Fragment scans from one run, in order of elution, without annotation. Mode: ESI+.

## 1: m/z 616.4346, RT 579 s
540.0070:100 616.4370:95 331.9519:58 477.9881:50 227.9246:50 246.9173:47 558.0147:46 393.9709:45 475.9907:44 247.9267:37

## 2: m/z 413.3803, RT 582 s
413.3783:100 411.2783:11 97.0651:10 411.2051:8 109.0642:7 367.9077:7 253.1356:7 295.1160:6 355.1851:6 411.2421:6

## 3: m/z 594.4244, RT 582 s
594.4211:100 591.4026:12 199.0809:11 545.4326:11 592.3871:11 425.2217:10 492.8232:10 231.9924:10 167.0971:8 337.2012:8

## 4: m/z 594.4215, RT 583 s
594.4231:100 591.3919:27 487.3992:11 119.9469:11 152.1157:10 160.9697:10 283.2675:10 342.2177:10 591.6118:9 592.4315:9

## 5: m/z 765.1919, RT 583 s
765.1846:100 763.5100:12 397.2973:10 536.9301:9 641.9242:9 757.8329:9 335.2362:9 410.2516:9 312.2869:8 757.8673:8

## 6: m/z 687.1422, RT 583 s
687.1334:100 685.4406:14 117.0910:11 190.9002:11 684.4731:10 598.5789:10 325.2127:9 273.1912:8 685.6170:8 195.1055:8

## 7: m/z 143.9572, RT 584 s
121.9663:100 131.9601:52 125.0235:10 103.9631:6

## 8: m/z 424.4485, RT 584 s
424.4513:100 200.2043:9 225.0797:7 85.1020:5 231.1804:5 380.7475:5 116.0585:5 391.2581:5 256.2544:5 137.0561:4

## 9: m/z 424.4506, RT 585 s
424.4513:100 181.0837:11 163.0676:10 205.0945:8 200.2074:7 228.7918:6 125.0676:6 193.0757:6 251.1248:6 341.1956:5

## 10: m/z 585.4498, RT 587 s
585.4507:100 558.0132:10 337.2655:9 338.0813:9 206.1421:8 457.5592:8 246.0114:8 297.1597:8 441.0103:7 583.2346:7

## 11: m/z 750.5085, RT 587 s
750.5090:100 748.5076:19 701.8161:17 668.9727:16 748.6058:15 748.8602:15 737.4948:12 560.3652:11 687.5306:10 710.2487:10

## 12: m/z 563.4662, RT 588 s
209.1175:100 237.1111:68 293.1745:54 563.4662:40 561.4077:21 507.3995:20 294.1752:15 561.3384:14 153.0549:12 191.1098:11

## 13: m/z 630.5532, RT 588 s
630.5565:100 627.1771:17 135.0775:16 319.1848:11 388.2398:10 217.0997:10 227.2049:8 365.2258:8 197.0784:8 386.9813:8

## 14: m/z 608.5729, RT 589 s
282.2780:100 608.5729:80 283.2779:38 352.3305:16 606.5927:13 581.6001:12 590.5631:11 580.5790:11 353.3346:10 354.3391:9

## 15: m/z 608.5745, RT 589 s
282.2785:100 608.5671:45 352.3383:25 580.5773:21 590.5591:17 605.4124:16 606.5934:14 283.2754:14 606.5673:10 353.3244:8

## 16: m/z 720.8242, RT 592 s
720.8247:100 718.5035:17 151.1161:16 552.3373:16 461.0530:15 717.4908:15 203.0462:14 266.1793:14 157.1175:13 318.2367:13

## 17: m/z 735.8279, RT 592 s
735.8361:100 734.0021:21 313.1634:15 734.1544:13 499.3878:12 156.0958:12 243.1609:12 366.7223:12 258.1685:11 733.8408:11

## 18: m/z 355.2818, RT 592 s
355.2815:100 353.3589:10 353.2630:8 309.3362:6 209.0947:4 353.2313:4 115.0803:4 274.0381:4 193.0839:4 293.0160:4

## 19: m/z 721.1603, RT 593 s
721.1568:100 99.0828:36 117.0928:34 689.4826:34 418.3147:33 719.0048:33 284.8233:32 715.8726:27 674.9431:26 432.3134:25

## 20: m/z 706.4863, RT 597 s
706.4803:100 505.3387:25 117.0889:25 373.8019:22 186.1214:20 244.1748:19 247.8223:19 704.4785:19 137.1089:18 264.1775:16

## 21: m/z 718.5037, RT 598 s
718.4949:100 438.2677:88 349.7367:84 716.4993:84 716.7120:66 311.8593:62 268.8542:61 409.2611:61 682.0161:59 186.1213:57

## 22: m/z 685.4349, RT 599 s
685.4396:100 682.1196:8 244.1684:7 682.4675:6 628.5007:6 681.5605:6 117.0899:6 368.3378:6 87.0437:5 216.0003:5

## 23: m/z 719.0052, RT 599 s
719.0007:100 716.0602:44 233.1767:36 717.4916:36 677.4359:36 551.3496:33 714.1887:32 440.9606:30 717.4273:29 349.0555:27

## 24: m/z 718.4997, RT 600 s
718.5026:100 716.9910:19 716.1408:14 716.6143:12 715.6315:12 663.4549:11 397.2928:10 385.3048:9 495.2764:9 216.1586:9

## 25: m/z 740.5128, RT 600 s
740.5137:100 738.0253:20 133.0841:17 108.0847:14 738.5237:13 329.1841:13 493.3963:12 255.1195:12 291.2216:11 685.4229:11

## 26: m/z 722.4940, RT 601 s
685.4382:100 686.4391:40 663.4545:36 720.8274:27 719.0113:25 664.4637:23 495.2617:22 718.4975:13 551.3231:12 719.5266:10

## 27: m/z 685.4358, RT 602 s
685.4373:100 403.2526:1 440.2159:1 353.1630:1 175.1186:1 606.8665:1 234.1651:1 271.1199:1 347.1738:1 610.4340:1

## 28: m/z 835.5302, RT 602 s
173.0775:100 833.2278:13 832.8926:9 174.0821:8 435.2997:7 706.1620:7 668.9910:6 759.5451:6 165.0577:5 603.5569:5

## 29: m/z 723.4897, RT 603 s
685.4364:100 686.4401:33 663.4550:16 495.2682:12 721.1477:9 664.4564:8 607.3879:7 439.2050:7 687.4352:7 496.2755:7

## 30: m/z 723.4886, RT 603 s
685.4359:100 686.4396:37 663.4547:23 495.2661:14 551.3273:10 439.2036:8 687.4429:7 721.1587:7 607.3937:7 664.4569:6

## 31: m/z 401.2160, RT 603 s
399.3079:100 352.6800:44 354.1774:13 353.1829:9 381.2075:9 391.2015:7 389.7065:7 297.1131:7 345.1544:7 354.6704:6

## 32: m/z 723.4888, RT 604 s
685.4354:100 686.4409:32 663.4478:18 495.2656:16 551.3286:15 607.3832:11 439.2029:9 383.1433:6 552.3295:5 721.1562:5

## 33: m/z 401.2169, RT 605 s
399.3093:100 352.6809:21 353.6790:18 347.9938:10 380.7090:9 353.1853:9 354.6782:9 378.0036:6 222.0164:6 354.1686:6

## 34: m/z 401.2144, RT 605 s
399.3066:100 352.6837:17 278.1009:5 262.0517:5 368.9954:5 399.2101:5 380.0284:4 353.6789:4 346.0192:4 354.1741:4

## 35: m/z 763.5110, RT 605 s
101.0701:100 706.8242:23 763.5161:20 669.4733:17 679.4492:16 102.0754:15 706.1479:15 664.4552:13 603.5864:12 357.2159:11

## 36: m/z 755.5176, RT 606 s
755.5190:100 753.8668:29 273.1555:26 418.3289:24 753.5137:23 652.4376:21 323.1646:20 305.8702:20 208.1444:19 753.2520:19

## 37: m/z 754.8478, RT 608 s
754.8473:100 752.9868:24 706.6707:20 751.5341:20 366.7329:15 751.4600:15 282.2810:15 438.2930:14 561.3533:14 143.1040:13

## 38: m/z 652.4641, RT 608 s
652.4606:100 650.4900:28 373.2361:12 650.4254:11 649.4573:10 99.0425:10 323.2628:10 314.9933:9 421.3331:9 221.1114:8

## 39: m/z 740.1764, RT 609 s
740.1693:100 738.5256:14 738.6195:13 466.3341:11 498.8080:11 571.0417:11 710.9808:11 736.7377:11 367.1933:11 393.1379:10

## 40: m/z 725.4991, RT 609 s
685.4324:100 686.4360:38 725.5038:25 687.4620:16 116.1202:11 442.3293:8 687.5096:8 714.7747:8 668.7230:7 229.1393:7

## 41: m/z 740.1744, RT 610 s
740.1741:100 286.1868:15 738.4565:14 738.0037:13 290.0442:13 381.0424:13 646.7318:13 125.0995:11 694.6310:11 696.3152:11

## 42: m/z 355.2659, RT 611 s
353.3582:100 153.0485:69 127.0690:55 271.1360:55 124.0426:51 264.1211:47 146.9280:45 128.9546:43 188.9325:41 213.0150:41

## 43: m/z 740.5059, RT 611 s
740.5056:100 117.9569:10 273.1916:9 738.6564:9 738.7483:9 87.0428:8 209.0814:8 459.7902:7 680.7961:7 738.6919:7

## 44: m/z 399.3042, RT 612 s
399.3082:100 378.0039:14 397.2950:8 367.9953:6 386.9994:4 265.1111:4 377.0054:4 115.9671:4 389.7423:3 253.9419:3

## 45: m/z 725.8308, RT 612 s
725.8339:100 685.4324:47 686.4322:21 723.4921:18 723.7388:15 702.1772:11 391.2911:10 687.4537:9 485.3167:9 495.2856:9

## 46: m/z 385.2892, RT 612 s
385.2907:100 123.0410:12 383.2780:9 383.3364:9 134.0737:8 90.9766:7 173.0742:6 199.0855:6 310.3108:6 80.9460:6

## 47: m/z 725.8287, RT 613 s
725.8319:100 685.4332:56 686.4423:19 723.4915:13 722.4296:12 723.5628:11 723.9907:10 333.2151:9 459.3469:9 698.8704:8

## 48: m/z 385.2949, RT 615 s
385.2930:100 383.2761:12 217.0879:8 319.1545:7 97.0668:6 145.0261:6 309.1622:5 383.2063:5 134.9974:5 138.0936:5

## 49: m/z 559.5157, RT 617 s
559.5190:100 281.2877:14 263.1365:10 282.2787:10 87.0535:9 556.3382:9 175.0831:8 557.2930:8 231.0286:7 85.1001:7

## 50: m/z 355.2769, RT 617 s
355.2806:100 353.3535:19 353.1555:10 238.9258:7 223.0940:6 327.0419:6 283.1720:6 299.1203:6 188.9117:5 353.2759:5

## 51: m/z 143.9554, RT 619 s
121.9638:100 131.9609:79 114.9551:8 115.9610:6

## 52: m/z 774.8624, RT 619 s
774.8648:100 559.4985:20 206.1393:15 760.3839:14 760.1110:13 368.7491:13 773.3288:12 554.8741:12 772.5409:12 113.0561:11

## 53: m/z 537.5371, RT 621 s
282.2801:100 537.5367:80 283.2840:21 281.2939:21 299.3044:13 300.3066:6 310.3086:5 535.3469:5 535.2968:4 282.3285:4

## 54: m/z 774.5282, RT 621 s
774.5218:100 770.6119:13 771.5182:13 771.3890:12 770.5170:11 714.4902:10 771.4756:10 772.8639:9 191.0697:9 487.4178:9

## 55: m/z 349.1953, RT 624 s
216.1001:100 308.9984:93 262.1960:86 306.9640:79 347.2477:75 232.1319:71 181.0792:68 191.0056:64 203.0606:64 282.9715:61

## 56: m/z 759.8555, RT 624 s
759.8511:100 665.4471:12 757.8512:11 714.9561:10 302.2013:10 267.1789:9 758.0721:9 583.9111:9 578.5833:8 610.4654:8

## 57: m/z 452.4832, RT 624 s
452.4777:100 195.0910:12 224.9820:12 338.1927:11 407.9301:10 209.0105:10 177.1140:9 214.9721:9 284.1302:9 409.9923:9

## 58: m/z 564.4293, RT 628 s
564.4266:100 562.5627:40 561.5236:32 561.3990:29 282.2939:22 445.2578:14 89.0621:14 263.1374:13 205.1237:13 282.2786:13

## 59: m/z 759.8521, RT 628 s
759.8518:100 750.1097:12 407.0938:12 115.0745:10 561.9868:10 679.4763:10 686.7875:10 303.2051:9 739.5978:9 757.5323:9

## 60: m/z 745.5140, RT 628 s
745.5162:100 247.8269:28 175.1374:27 710.2170:27 499.6870:26 743.3817:25 619.4837:25 700.0890:24 742.4907:23 145.9070:22

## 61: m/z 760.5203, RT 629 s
757.8639:100 717.4913:69 758.5305:64 758.2975:61 687.1271:56 696.4825:56 724.2500:56 115.0802:54 101.0717:53 723.9940:53

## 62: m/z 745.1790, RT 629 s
745.1808:100 215.1385:13 318.2097:12 743.1758:11 108.0864:9 305.8780:9 364.2608:9 83.0869:8 675.0471:8 743.5035:8

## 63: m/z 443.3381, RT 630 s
443.3328:100 107.9675:9 373.2291:8 441.3179:8 441.1659:7 137.0648:5 274.0990:5 441.2135:5 197.0678:4 101.0759:4

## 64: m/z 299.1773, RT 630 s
299.1816:100 240.1203:10 253.1759:8 257.0248:7 187.0496:6 158.9936:6 219.1771:6 276.8187:6 297.1906:6 90.9749:5
